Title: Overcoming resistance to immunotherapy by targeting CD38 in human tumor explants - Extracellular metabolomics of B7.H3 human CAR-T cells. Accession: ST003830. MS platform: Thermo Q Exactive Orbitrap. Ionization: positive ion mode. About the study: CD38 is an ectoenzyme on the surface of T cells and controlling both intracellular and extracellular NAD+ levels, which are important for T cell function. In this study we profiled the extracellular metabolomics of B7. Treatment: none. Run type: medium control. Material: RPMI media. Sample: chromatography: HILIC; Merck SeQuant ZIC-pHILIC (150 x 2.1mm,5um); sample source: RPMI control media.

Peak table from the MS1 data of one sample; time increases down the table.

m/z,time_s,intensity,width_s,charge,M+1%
257.129,312,3.4e5,15,-,-
119.090,312,3.4e5,14,-,-
228.098,313,3.0e6,13,1,15
86.096,313,2.0e6,3,-,-
175.002,313,1.8e6,20,-,-
201.087,313,1.8e6,18,-,-
103.087,313,1.6e6,13,-,-
195.077,313,1.2e6,15,-,-
137.053,313,1.0e6,13,-,-
160.031,313,8.4e5,17,-,-
252.034,313,8.1e5,29,-,-
137.003,313,7.6e5,17,-,-
160.061,313,7.5e5,18,-,-
138.055,313,7.3e5,20,-,-
313.092,313,6.4e5,6,-,-
283.122,313,5.2e5,36,-,-
212.103,313,5.1e5,13,-,-
137.090,313,4.7e5,12,-,-
393.192,313,4.1e5,8,-,-
283.140,313,3.7e5,18,-,-
264.108,313,3.3e5,6,-,-
130.159,314,2.9e6,33,-,-
112.087,314,2.7e6,7,-,-
137.040,314,2.2e6,13,-,-
125.071,314,2.0e6,17,-,-
140.082,314,1.7e6,5,-,-
123.081,314,1.1e6,13,-,-
123.055,314,1.1e6,16,-,-
314.088,314,1.0e6,9,-,-
122.071,314,9.7e5,8,-,-
273.084,314,8.5e5,13,-,-
128.082,314,7.7e5,7,-,-
151.087,314,7.3e5,15,-,-
200.055,314,6.2e5,18,-,-
167.093,314,6.1e5,3,-,-
261.108,314,6.0e5,18,-,-
168.063,314,5.6e5,14,-,-
123.067,314,5.4e5,10,-,-
168.113,314,4.8e5,16,-,-
308.117,314,4.4e5,21,-,-
197.104,314,4.2e5,14,-,-
273.108,314,3.8e5,17,-,-
169.134,314,3.8e5,16,-,-
243.097,314,3.7e5,25,-,-
165.077,314,3.6e5,15,-,-
280.139,314,3.5e5,26,-,-
188.092,314,3.5e5,16,-,-
211.071,314,3.5e5,29,-,-
193.134,314,3.5e5,21,-,-
165.114,314,3.3e5,14,-,-
209.104,314,3.2e5,17,-,-
262.165,315,1.2e6,25,-,-
110.035,315,5.2e5,14,-,-
87.063,315,4.3e5,16,-,-
186.160,315,3.8e5,31,-,-
217.155,315,3.6e5,13,-,-
455.188,315,3.5e5,8,-,-
511.138,315,3.5e5,12,-,-
295.066,316,1.5e6,14,1,17
364.136,316,1.2e6,10,1,20
124.063,316,1.1e6,15,-,-
214.091,316,1.0e6,26,-,-
156.066,316,8.5e5,21,-,-
119.035,316,7.8e5,16,-,-
123.040,316,7.7e5,31,-,-
256.101,316,5.7e5,12,-,-
109.076,316,5.6e5,16,-,-
173.099,316,5.3e5,9,-,-
291.640,316,4.9e5,17,-,-
185.056,316,4.7e5,10,-,-
146.980,316,4.6e5,25,-,-
234.097,316,4.1e5,22,-,-
272.129,316,3.7e5,8,-,-
248.094,316,3.7e5,10,-,-
212.128,316,3.7e5,23,-,-
134.081,316,3.5e5,7,-,-
164.067,316,3.5e5,22,-,-
189.087,316,3.2e5,18,-,-
142.050,317,2.1e6,14,-,-
273.125,317,1.5e6,8,-,-
148.097,317,1.3e6,17,-,-
228.196,317,1.1e6,30,-,-
194.085,317,8.2e5,16,-,-
174.090,317,8.0e5,13,-,-
178.072,317,7.0e5,14,-,-
187.225,317,6.8e5,23,-,-
124.039,317,6.7e5,14,-,-
317.140,317,4.8e5,21,-,-
172.097,317,4.6e5,23,-,-
172.116,317,4.5e5,64,-,-
183.069,317,4.4e5,13,-,-
158.081,317,3.8e5,25,-,-
269.137,317,3.6e5,13,-,-
156.102,317,3.3e5,21,-,-
137.041,319,1.6e6,16,-,-
269.144,320,2.0e6,15,-,-
509.218,320,1.6e6,54,-,-
234.149,320,8.0e5,37,-,-
108.068,320,4.6e5,16,-,-
91.054,320,3.8e5,10,-,-
371.237,322,4.7e5,23,-,-
92.110,323,3.1e6,5,-,-
132.094,323,2.6e6,20,-,-
291.170,323,1.3e6,26,-,-
217.097,323,1.2e6,18,-,-
241.082,323,7.5e5,20,-,-
173.085,323,6.5e5,10,-,-
313.152,323,4.6e5,23,-,-
130.086,323,3.6e5,24,-,-
436.162,324,4.6e5,11,-,-
275.158,324,3.7e5,11,-,-
450.178,324,3.2e5,10,-,-
258.109,325,6.1e5,20,-,-
132.142,327,2.5e6,8,-,-
144.102,327,2.2e6,34,-,-
136.076,327,1.7e6,57,-,-
132.093,327,1.6e6,20,-,-
132.112,327,1.2e6,16,-,-
84.044,327,4.2e5,29,-,-
120.045,327,3.4e5,18,-,-
329.115,327,3.3e5,10,-,-
316.137,328,2.4e6,43,-,-
343.064,328,5.1e5,16,-,-
192.066,329,2.0e6,18,-,-
420.150,329,1.0e6,18,-,-
304.084,329,3.8e5,15,-,-
419.219,329,3.6e5,11,-,-
134.109,330,2.4e6,21,-,-
102.066,330,8.8e5,14,-,-
87.103,330,5.0e5,6,-,-
210.079,330,4.6e5,20,-,-
319.116,330,3.3e5,7,-,-
132.061,331,2.7e6,14,-,-
86.075,331,7.0e5,15,-,-
231.074,331,3.4e5,11,-,-
221.092,332,2.3e6,23,1,14
138.116,332,1.4e6,21,-,-
87.094,332,1.2e6,13,-,-
91.107,332,4.1e5,11,-,-
245.150,333,1.6e6,21,-,-
175.119,333,8.4e5,45,-,-
146.060,333,7.2e5,18,-,-
187.144,333,5.8e5,47,-,-
416.261,333,5.5e5,17,-,-
270.145,333,5.2e5,31,-,-
269.124,333,4.6e5,30,-,-
184.108,333,4.1e5,20,-,-
146.980,333,3.8e5,30,-,-
98.071,335,6.7e5,10,-,-
75.031,335,4.7e5,15,-,-
100.076,335,3.3e5,23,-,-
86.118,336,7.5e5,20,-,-
132.072,336,4.3e5,13,-,-
159.077,336,4.1e5,20,-,-
86.093,337,1.2e6,5,-,-
132.121,337,7.2e5,9,-,-
147.077,337,3.4e5,23,-,-
132.119,339,9.9e5,9,-,-
320.134,339,9.1e5,21,-,-
244.154,339,7.1e5,28,-,-
227.086,339,6.3e5,13,-,-
102.091,339,4.7e5,30,-,-
230.114,340,2.1e6,20,-,-
151.144,340,7.8e5,14,-,-
163.071,341,9.6e5,11,-,-
286.140,341,8.0e5,15,-,-
86.075,341,4.6e5,15,-,-
249.108,341,4.5e5,16,-,-
175.087,341,3.7e5,45,-,-
285.108,343,6.7e5,13,-,-
275.124,343,5.5e5,9,-,-
239.176,343,4.8e5,17,-,-
164.092,343,4.8e5,20,-,-
172.061,343,3.3e5,8,-,-
370.234,344,1.4e6,40,-,-
176.092,344,4.9e5,10,-,-
358.197,344,4.2e5,31,-,-
202.181,344,4.0e5,18,-,-
276.090,344,4.0e5,17,-,-
112.040,344,3.7e5,20,-,-
85.028,344,3.6e5,14,-,-
152.071,344,3.2e5,16,-,-
239.139,345,1.7e6,15,1,13
158.081,345,1.1e6,16,-,-
214.091,345,8.7e5,17,-,-
202.119,345,6.2e5,14,-,-
123.041,345,6.0e5,17,-,-
170.081,345,4.5e5,20,-,-
168.138,345,3.9e5,13,-,-
168.077,345,3.4e5,14,-,-
109.101,345,3.3e5,15,-,-
86.093,346,9.4e5,8,-,-
217.118,346,6.8e5,12,-,-
237.196,346,3.5e5,24,-,-
194.085,347,1.0e6,63,-,-
313.115,347,6.6e5,21,-,-
170.118,347,4.0e5,25,-,-
148.097,348,1.1e6,9,-,-
160.097,348,9.6e5,13,-,-
140.082,348,6.0e5,6,-,-
156.102,348,6.0e5,17,-,-
122.072,348,5.6e5,9,-,-
198.149,348,5.6e5,6,-,-
142.087,348,4.8e5,23,-,-
110.071,348,4.6e5,6,-,-
127.087,348,4.5e5,15,-,-
180.087,348,4.2e5,23,-,-
143.082,348,3.9e5,15,-,-
104.107,348,3.4e5,10,-,-
186.160,348,3.4e5,17,-,-
170.093,348,3.4e5,17,-,-
392.288,348,3.3e5,14,-,-
112.051,350,1.8e6,14,-,-
236.124,350,5.9e5,34,-,-
265.118,350,4.4e5,13,-,-
158.093,350,4.3e5,10,-,-
198.113,350,4.0e5,24,-,-
216.123,350,4.0e5,21,-,-
200.201,350,3.8e5,28,-,-
514.312,350,3.6e5,37,-,-
193.155,351,2.9e6,9,-,-
526.223,351,1.5e6,40,1,30
106.086,351,1.2e6,15,-,-
86.118,351,6.9e5,11,-,-
115.076,352,9.4e5,18,-,-
132.112,353,1.6e6,21,-,-
350.182,353,1.5e6,18,-,-
127.073,353,9.9e5,16,-,-
132.089,353,9.0e5,20,-,-
118.080,354,2.4e6,20,-,-
304.150,354,2.1e6,11,1,13
132.118,354,1.1e6,17,-,-
173.056,354,8.4e5,13,-,-
158.045,354,3.5e5,11,-,-
84.064,354,3.4e5,8,-,-
86.093,355,1.5e6,17,-,-
118.081,356,2.4e6,18,-,-
87.094,356,1.1e6,21,-,-
118.077,356,6.7e5,23,-,-
70.073,356,4.0e5,11,-,-
132.114,358,1.1e6,15,-,-
176.140,358,9.5e5,20,-,-
80.050,358,9.3e5,21,-,-
195.038,358,8.1e5,11,-,-
223.165,358,7.7e5,9,-,-
142.123,358,5.4e5,72,-,-
84.081,358,4.2e5,38,-,-
132.110,359,2.4e6,21,-,-
176.066,359,2.3e6,18,-,-
118.093,359,1.5e6,20,-,-
132.086,359,1.3e6,9,-,-
132.119,359,1.2e6,9,-,-
82.065,359,1.0e6,21,-,-
416.261,359,8.5e5,16,1,45
118.078,359,6.9e5,7,-,-
329.142,359,6.0e5,10,-,-
135.110,359,4.7e5,13,-,-
132.061,360,2.7e6,16,-,-
86.075,360,9.0e5,15,-,-
86.101,360,8.5e5,6,-,-
326.193,360,6.5e5,18,-,-
86.101,360,4.5e5,14,-,-
86.087,360,4.4e5,18,-,-
86.104,360,3.4e5,15,-,-
134.102,360,3.4e5,11,-,-
140.068,361,2.4e6,23,-,-
86.100,361,1.7e6,16,-,-
119.084,362,2.6e6,18,-,-
291.203,362,7.0e5,11,-,-
257.147,363,1.9e6,14,-,-
118.101,363,9.1e5,13,-,-
118.073,363,6.5e5,18,-,-
225.087,364,1.1e6,16,-,-
217.082,364,8.1e5,16,-,-
118.095,364,7.3e5,13,-,-
288.192,364,6.8e5,22,-,-
118.120,366,1.8e6,16,-,-
118.102,366,6.4e5,7,-,-
132.144,367,1.6e6,13,-,-
156.042,367,7.3e5,28,-,-
228.098,367,5.3e5,13,-,-
277.103,367,4.9e5,21,-,-
132.115,367,4.0e5,10,-,-
86.076,367,3.3e5,9,-,-
118.053,368,6.7e5,7,-,-
119.093,368,6.3e5,17,-,-
203.055,368,4.1e5,37,-,-
112.087,369,9.6e5,5,-,-
181.097,369,5.5e5,10,-,-
171.028,369,3.8e5,13,-,-
230.139,369,3.6e5,9,-,-
132.063,370,9.4e5,10,-,-
102.066,370,3.4e5,8,-,-
173.056,371,1.3e6,11,-,-
248.149,371,1.0e6,13,-,-
90.066,371,8.5e5,10,-,-
322.107,371,6.0e5,13,-,-
337.162,371,3.6e5,9,-,-
188.061,372,9.3e5,13,-,-
205.085,372,7.1e5,9,-,-
276.108,372,6.3e5,14,-,-
239.086,372,5.9e5,16,-,-
227.079,374,1.1e6,16,-,-
223.108,374,6.8e5,10,-,-
133.037,374,5.4e5,5,-,-
188.078,375,9.4e5,15,-,-
205.106,375,8.5e5,21,-,-
133.084,375,3.7e5,15,-,-
115.054,376,5.4e5,17,-,-
377.146,376,5.2e5,9,-,-
152.065,376,4.7e5,18,-,-
74.024,376,4.1e5,14,-,-
217.104,376,3.8e5,11,-,-
171.064,376,3.3e5,8,-,-
150.052,377,2.8e6,10,-,-
150.049,377,1.2e6,18,-,-
409.187,377,9.9e5,14,-,-
143.073,377,9.8e5,20,-,-
150.009,377,9.3e5,11,-,-
117.057,377,7.4e5,16,-,-
160.076,377,6.2e5,14,-,-
273.160,377,4.0e5,21,-,-
237.196,377,4.0e5,39,-,-
150.078,377,3.9e5,13,-,-
149.071,377,3.3e5,58,-,-
132.081,378,3.4e6,18,-,-
125.071,378,3.0e6,29,-,-
152.063,378,1.8e6,22,-,-
138.055,378,1.2e6,6,-,-
160.108,378,8.8e5,16,-,-
189.068,378,5.7e5,23,-,-
107.066,378,4.7e5,22,-,-
170.060,379,2.0e6,21,-,-
205.087,379,1.2e6,17,-,-
206.095,379,1.1e6,17,-,-
130.065,379,9.7e5,23,-,-
150.047,379,3.8e5,14,-,-
158.068,381,2.1e6,21,-,-
249.061,381,1.3e6,20,-,-
150.107,381,9.6e5,15,-,-
134.031,381,8.7e5,23,-,-
133.027,381,8.3e5,17,-,-
133.028,381,7.8e5,14,-,-
205.082,381,7.0e5,13,-,-
136.031,381,5.5e5,15,-,-
282.120,381,5.3e5,20,-,-
183.077,381,5.2e5,25,-,-
188.139,381,3.9e5,14,-,-
236.077,381,3.2e5,18,-,-
151.058,382,3.0e6,22,-,-
105.037,382,1.1e6,21,-,-
100.051,382,7.8e5,7,-,-
142.065,382,6.7e5,18,-,-
185.065,382,4.8e5,14,-,-
188.058,382,4.2e5,14,-,-
142.098,383,2.1e6,13,-,-
87.026,383,2.0e6,21,-,-
166.054,383,9.4e5,5,-,-
243.053,383,6.4e5,18,-,-
115.021,383,5.4e5,16,-,-
196.097,383,4.3e5,15,-,-
155.075,383,3.6e5,15,-,-
184.108,384,1.1e6,31,-,-
218.121,384,8.6e5,28,-,-
85.029,384,6.2e5,15,-,-
105.001,384,5.2e5,15,-,-
119.069,384,4.2e5,20,-,-
388.190,384,4.1e5,21,-,-
150.065,385,3.1e6,23,-,-
109.063,385,2.3e6,22,-,-
150.064,385,2.2e6,22,-,-
208.118,385,2.2e6,24,1,11
167.082,385,1.9e6,23,1,16
213.087,385,1.2e6,26,-,-
150.069,385,9.0e5,18,-,-
194.023,385,8.5e5,23,-,-
140.044,385,5.6e5,22,-,-
291.116,385,4.9e5,14,-,-
214.071,385,4.6e5,37,-,-
138.055,386,2.3e6,13,-,-
155.069,386,2.3e6,18,-,-
150.053,386,2.3e6,6,-,-
153.058,386,1.3e6,22,1,15
150.108,386,8.8e5,17,-,-
177.102,386,4.9e5,17,-,-
150.070,386,4.4e5,18,-,-
133.039,386,4.0e5,8,-,-
172.108,387,7.2e5,20,-,-
100.051,387,6.7e5,7,-,-
232.101,387,6.3e5,52,-,-
203.139,387,5.1e5,15,-,-
150.045,387,3.8e5,21,-,-
112.087,389,2.5e6,5,-,-
142.098,389,1.7e6,12,-,-
97.076,389,1.3e6,13,-,-
309.127,389,1.1e6,5,-,-
166.054,389,1.1e6,5,-,-
101.071,389,1.0e6,12,-,-
148.097,389,9.3e5,5,-,-
148.043,389,7.5e5,10,-,-
